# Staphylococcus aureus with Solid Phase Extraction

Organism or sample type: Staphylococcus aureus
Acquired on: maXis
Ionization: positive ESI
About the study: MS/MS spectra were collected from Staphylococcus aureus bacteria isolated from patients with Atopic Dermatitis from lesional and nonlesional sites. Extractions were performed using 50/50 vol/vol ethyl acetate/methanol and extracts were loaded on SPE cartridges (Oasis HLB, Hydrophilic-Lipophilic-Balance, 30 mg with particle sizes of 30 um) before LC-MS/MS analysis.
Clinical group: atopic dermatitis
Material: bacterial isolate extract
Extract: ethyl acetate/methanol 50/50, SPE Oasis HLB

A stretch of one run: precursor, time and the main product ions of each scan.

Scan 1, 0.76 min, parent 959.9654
strong (>30%): 959.9682
medium (5-30%): 957.9764 275.2336 825.9804 430.2737 493.2691 693.9634 620.9432 659.4684 956.8577 686.7368
weak (<5%): 954.3865 713.9830

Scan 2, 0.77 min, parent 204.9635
strong (>30%): 188.0708
medium (5-30%): 146.0600 132.0813 189.0384 189.0746 117.0557 159.0950 91.0579 131.9705
weak (<5%): 190.0668 181.9460 188.9542 188.0008

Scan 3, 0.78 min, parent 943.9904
strong (>30%): 943.9868
medium (5-30%): 469.8679 810.7398 198.9117 395.8958
weak (<5%): 622.6171 790.9888 941.4443 845.0771

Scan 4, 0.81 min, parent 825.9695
strong (>30%): 501.9790 469.9132 693.9330 263.8999 469.8477 601.9071 696.9462 320.9192 371.9471 243.9066 581.9241 247.9248 335.9080 822.9999

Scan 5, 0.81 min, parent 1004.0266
strong (>30%): 943.9870
medium (5-30%): 944.9919 397.7627 533.9156 943.8381 458.1624 909.9412 675.9835 943.7776
weak (<5%): 505.2267 602.0258 486.8681 466.7623 587.9110

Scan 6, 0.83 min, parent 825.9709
strong (>30%): 825.9686
medium (5-30%): 693.9476 583.9368 337.9074 566.9808 175.9869 243.9039 245.8921 581.9371 643.8695 469.9174 449.9127 264.8908 357.9141

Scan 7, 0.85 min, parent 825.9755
strong (>30%): 825.9669
medium (5-30%): 266.8792 693.9445 581.9278 704.5384 280.9352 357.8955 694.9464 236.9590 583.8157 407.9036 263.9022 395.9093 338.9192

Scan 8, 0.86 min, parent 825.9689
strong (>30%): 825.9676
medium (5-30%): 245.8877 155.9474 337.8978 823.0858 227.9281 362.9691 339.8921 322.0208 263.8975 581.9080 747.0175 183.9074 330.9640

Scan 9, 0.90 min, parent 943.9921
strong (>30%): 943.9920
medium (5-30%): 368.9642 565.9553
weak (<5%): 206.8647 940.9952 565.8640 616.1514 557.0823 789.9825 621.9022 347.0096 389.0076 340.7193 693.8340

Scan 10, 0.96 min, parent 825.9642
strong (>30%): 825.9728
medium (5-30%): 357.9047 319.9403 629.1221 299.9242 246.9272 358.8873 447.8924 473.9834 188.0706 356.8979 385.9700 509.9328 559.9393

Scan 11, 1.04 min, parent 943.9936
strong (>30%): 943.9927
medium (5-30%): 677.9850 902.0030
weak (<5%): 785.9896 692.2747 444.1898 678.9798 801.8668 882.0007 685.3654 940.9699 903.0098 321.0538 789.9650

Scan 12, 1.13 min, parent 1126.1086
strong (>30%): 205.0958 188.0691 922.0176 206.0986
medium (5-30%): 922.9985 943.9991 928.3769 772.9856 190.0713 204.9201 541.8953 209.0885 283.1088 789.9747

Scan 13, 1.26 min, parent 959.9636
strong (>30%): 959.9648
medium (5-30%): 321.9278 957.9902 677.9545 210.1160 480.4655 921.9965 337.1799 623.0161 413.9475 246.1040 355.1866 565.9393 789.9861

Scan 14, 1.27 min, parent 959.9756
strong (>30%): 957.9836 825.9684 902.0732 580.1838 644.0153 574.6811
medium (5-30%): 375.9189 477.9005 692.4688 957.9318 557.2480 250.9087 671.2147 901.9622

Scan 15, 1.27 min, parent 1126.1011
strong (>30%): 205.0976 188.0713 206.0959
medium (5-30%): 922.0242 207.0900 205.0672 249.0469 207.0685
weak (<5%): 206.9954 790.0215 206.0657 341.9314 687.8145 207.1152

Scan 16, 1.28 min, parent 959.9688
strong (>30%): 959.9723 957.9887 433.9592
medium (5-30%): 291.0778 475.1160 789.9916 902.0005 746.5485 353.9236 319.9280 337.2643 621.9052 903.0438 889.0078

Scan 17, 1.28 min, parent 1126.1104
strong (>30%): 205.0960 188.0689
medium (5-30%): 922.0234 206.0989 189.0744 208.0966 678.9615
weak (<5%): 209.9731 205.0489 767.0004 923.0078 342.9140 943.9761 866.0938

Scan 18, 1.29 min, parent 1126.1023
strong (>30%): 205.0980 188.0713 922.0167
medium (5-30%): 206.0992 354.8822 923.0204 189.0730 261.0540 608.9554
weak (<5%): 923.9725 790.0145 170.0602 451.9512 176.0456

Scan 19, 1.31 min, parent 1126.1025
strong (>30%): 205.0964 188.0701
medium (5-30%): 922.0222 206.1039 189.0750 159.0898
weak (<5%): 923.0308 188.0408 170.0546 220.0188 678.9876 678.0004 922.9689 921.9161

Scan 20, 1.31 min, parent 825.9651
strong (>30%): 825.9677 693.9468
medium (5-30%): 622.0251 582.9027 539.9955 623.0225 252.9464 205.0905 359.9107 259.9382 472.9163 693.8251 468.9088 266.8785

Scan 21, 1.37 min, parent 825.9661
strong (>30%): 825.9702
medium (5-30%): 581.9348 622.0236 205.0969 693.9410 695.9516 696.9561 266.8841 274.9335 321.9482 229.9229 581.8741 469.9165 245.9007

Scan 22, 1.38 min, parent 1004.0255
strong (>30%): 943.9905 944.9942
medium (5-30%): 943.9000 88.0766 532.9459 944.8826 622.0455 787.4429 548.0145 297.9677
weak (<5%): 658.9965 944.0849 945.2173 947.0030

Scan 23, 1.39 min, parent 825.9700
strong (>30%): 825.9578
medium (5-30%): 622.0249 693.9517 375.9229 449.8010 673.9498 449.9055 469.9249 243.8958 358.8347 205.1033 188.0655 246.9194 247.8869

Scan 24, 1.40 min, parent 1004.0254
strong (>30%): 943.9831
medium (5-30%): 945.0129 175.0235 945.9836 565.4724 946.0324
weak (<5%): 678.9478 658.9349 955.7075 596.9747 518.1622 657.9615 943.8849 958.9449

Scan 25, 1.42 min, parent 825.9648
strong (>30%): 825.9645
medium (5-30%): 622.0399 245.8902 188.0696 250.8982 363.9536 205.0810 695.3390 261.9198 365.9112 246.8713 357.9185 245.9402 583.9377

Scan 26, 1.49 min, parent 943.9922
strong (>30%): 943.9883
medium (5-30%): 677.9891
weak (<5%): 299.9372 321.1945 791.9939 267.1290 566.9572 570.9178 395.4874 918.3263 397.8723 901.9654 364.1449 336.0901

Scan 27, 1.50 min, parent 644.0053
strong (>30%): 644.0116
medium (5-30%): 520.8401 587.2877 339.1052 376.9620 410.9379 407.2718

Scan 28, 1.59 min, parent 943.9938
strong (>30%): 943.9877
medium (5-30%): 789.9746 546.9524 480.9778 657.9294 361.0304 565.9854
weak (<5%): 695.8693 922.0424 902.0342 296.0940

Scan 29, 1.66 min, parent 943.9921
strong (>30%): 943.9930
medium (5-30%): 451.9124 873.9987 790.0139 601.9220
weak (<5%): 643.4753 902.0165 321.9339 453.9440 287.9389 744.9375 235.9695 553.7677 579.7797

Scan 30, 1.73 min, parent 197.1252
strong (>30%): 197.1287
medium (5-30%): 120.0799 121.0622 172.9879 169.1325 130.0861 132.0468 124.1114

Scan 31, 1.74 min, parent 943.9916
strong (>30%): 943.9885
medium (5-30%): 331.0475 389.9711 566.9471 317.9415
weak (<5%): 941.4753 507.9245 342.9164 543.9677 789.9697 677.9568 901.9687 380.7839 711.3130

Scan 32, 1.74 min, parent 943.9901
strong (>30%): 943.9896
medium (5-30%): 322.2303 789.9774 652.7668
weak (<5%): 619.9243 150.9650 902.0082 507.9384 677.9952 923.1122

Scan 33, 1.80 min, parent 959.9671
strong (>30%): 957.9823 291.9406 573.9647 353.9159 601.1971 713.9462 800.1993 787.9896 371.9573 615.9387
medium (5-30%): 295.9445 395.4751 256.9591 298.1110

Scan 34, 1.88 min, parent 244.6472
strong (>30%): 217.1357 84.0505 160.0711 227.1601 129.0988 156.9450 147.0901 87.0986 217.1607 194.9588
medium (5-30%): 196.0657

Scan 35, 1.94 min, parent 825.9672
strong (>30%): 825.9583
medium (5-30%): 192.9594 339.9034 250.8819 451.8922 266.9500 601.9366 229.9316 239.8864 565.6068 470.7368 469.8444 629.2956 529.0587

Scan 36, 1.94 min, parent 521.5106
strong (>30%): 261.1220 262.1299
medium (5-30%): 233.1269 166.0239 330.9687 489.1623 211.9443 342.9175 166.9259 205.1369 263.1285 320.9205 443.9785
weak (<5%): 356.4193

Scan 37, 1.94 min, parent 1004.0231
strong (>30%): 944.0018 945.0224
medium (5-30%): 283.1093 944.9854 385.9313 261.1279 223.0931 747.1252 489.9542 486.8925 307.1232 516.9724 668.1104 901.9691

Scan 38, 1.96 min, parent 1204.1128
strong (>30%): 943.9983 283.1056
medium (5-30%): 945.0000 284.1100 285.1042 283.0416 943.8633 1005.8543 283.0669 298.1081 301.1188
weak (<5%): 649.1124 1024.9708 932.2857

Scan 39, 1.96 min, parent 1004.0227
strong (>30%): 943.9968
medium (5-30%): 944.9819 849.0168 316.8033 510.5070 943.8036 566.9645 789.9755 922.0529 945.0290 966.7248 254.8669 599.6790 481.0943

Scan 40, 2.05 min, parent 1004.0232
strong (>30%): 943.9902
medium (5-30%): 944.9779 453.0438 946.0078 743.0222 688.5464 934.3052 511.5229 596.8746 474.7385 943.8651 489.8999 767.8282 921.9910

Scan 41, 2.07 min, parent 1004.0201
strong (>30%): 943.9920 944.9846
medium (5-30%): 476.3240 944.0778 531.0875 381.9301 492.7552 250.9084 248.9093 880.8708 945.9609 475.1873 451.0471 769.9945

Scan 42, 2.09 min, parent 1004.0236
strong (>30%): 943.9847
medium (5-30%): 945.0159 977.9457 944.9357 677.8880 83.0176 945.9875 947.0395 652.0271
weak (<5%): 946.0447 588.7423 1000.3953 943.8023 967.5153

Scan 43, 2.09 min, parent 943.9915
strong (>30%): 943.9901
medium (5-30%): 498.5165 321.9215 769.9440 829.8633 505.0924 482.4947 545.8864 805.7281
weak (<5%): 646.0051 565.9536 902.0279 456.7942 343.1272

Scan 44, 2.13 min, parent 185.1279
strong (>30%): 185.1303
medium (5-30%): 97.9768 149.1327

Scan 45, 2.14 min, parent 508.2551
strong (>30%): 508.2553 227.1173 391.2100 110.0729
medium (5-30%): 274.8775 204.0815 344.8142 437.2221 110.0385 282.1400 474.2422 86.0990 490.2602 419.3514

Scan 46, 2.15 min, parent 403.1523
strong (>30%): 403.1511 244.1297
medium (5-30%): 284.1365 185.1211 247.1380 269.1986 299.2083 359.9081 355.2208 183.1483 385.1667 284.1567 396.2634 302.1855

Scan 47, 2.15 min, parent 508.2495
strong (>30%): 508.2451
medium (5-30%): 110.0725 393.0980 156.0855 256.1250 253.1137 168.0793 363.1751 227.0956 279.1201 270.9185 298.9874 392.8328 419.1856

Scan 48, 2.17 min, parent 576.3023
strong (>30%): 314.1659 217.1138 266.1227 249.0976 183.1444
medium (5-30%): 237.1191 428.2111 576.2974 389.1812 267.1200 210.0937 342.1424 363.1827 235.1212

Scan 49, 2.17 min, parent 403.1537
strong (>30%): 403.1595
medium (5-30%): 149.0282 231.0707 244.1404 240.1267 290.1307 339.2020 110.0649 303.0698 247.0962 299.1845 368.2163 296.1069
weak (<5%): 241.0654

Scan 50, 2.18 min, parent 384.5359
strong (>30%): 266.1191 217.1192 101.0684 314.1747 110.0692 296.1522 211.1403
medium (5-30%): 245.1706 219.1106 277.0565 155.0892 252.1512 315.1557 84.0440

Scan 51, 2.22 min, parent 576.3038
strong (>30%): 314.1701 235.1158 217.1215 266.1249 155.0954 315.1678 363.1767
medium (5-30%): 195.1175 573.3101 294.1282 556.2950 250.0883 306.1082 209.0886

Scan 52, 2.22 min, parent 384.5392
strong (>30%): 217.1191 296.1550 314.1711 266.1183 101.0681 363.1839 235.1155 364.1773 110.0772 229.1542 249.0980 236.1263 252.1681 183.1423

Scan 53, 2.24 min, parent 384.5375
strong (>30%): 266.1263 235.1188 218.1134 110.0690 217.1110 315.1474 155.0828 296.1577 314.1662 215.1357 252.1655 213.1173 363.1761 364.9883

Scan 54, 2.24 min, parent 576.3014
strong (>30%): 314.1642 217.1218 235.1193 110.0708 363.1862 252.1389 391.1796 249.1036 331.1621 266.1224
medium (5-30%): 314.6577 218.1198 155.0877 302.1668

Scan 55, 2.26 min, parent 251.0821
strong (>30%): 201.0759 132.0936 207.0161
medium (5-30%): 203.7676

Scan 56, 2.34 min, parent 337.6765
strong (>30%): 244.1306 143.1189
medium (5-30%): 171.1137 219.0751 240.1264 197.1260 336.1290 245.1277 245.1049 311.0739 227.1046 276.0564 223.0332 298.9075

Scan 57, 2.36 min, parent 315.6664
strong (>30%): 222.1212 241.1295 231.1491 147.0755 309.0254 242.1468 212.1457 228.1157 211.1403 217.1107 309.1914 227.1014 129.0994 201.1136

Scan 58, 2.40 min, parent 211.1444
strong (>30%): 125.9881 156.0729 167.0905 198.9170
medium (5-30%): 183.1461

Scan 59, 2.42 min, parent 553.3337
strong (>30%): 244.1310 245.1105 246.1287
medium (5-30%): 183.1466 250.9107 227.1054 393.0322 276.1299 508.9908 295.1857 408.2674 212.1433 182.8480 424.0692

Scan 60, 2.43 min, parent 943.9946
strong (>30%): 943.9922
medium (5-30%): 810.8176 502.1749 841.8002 941.4797 699.1874 704.2281 423.1409 940.3544 453.9383 519.9234 295.9496 920.0345 218.9761
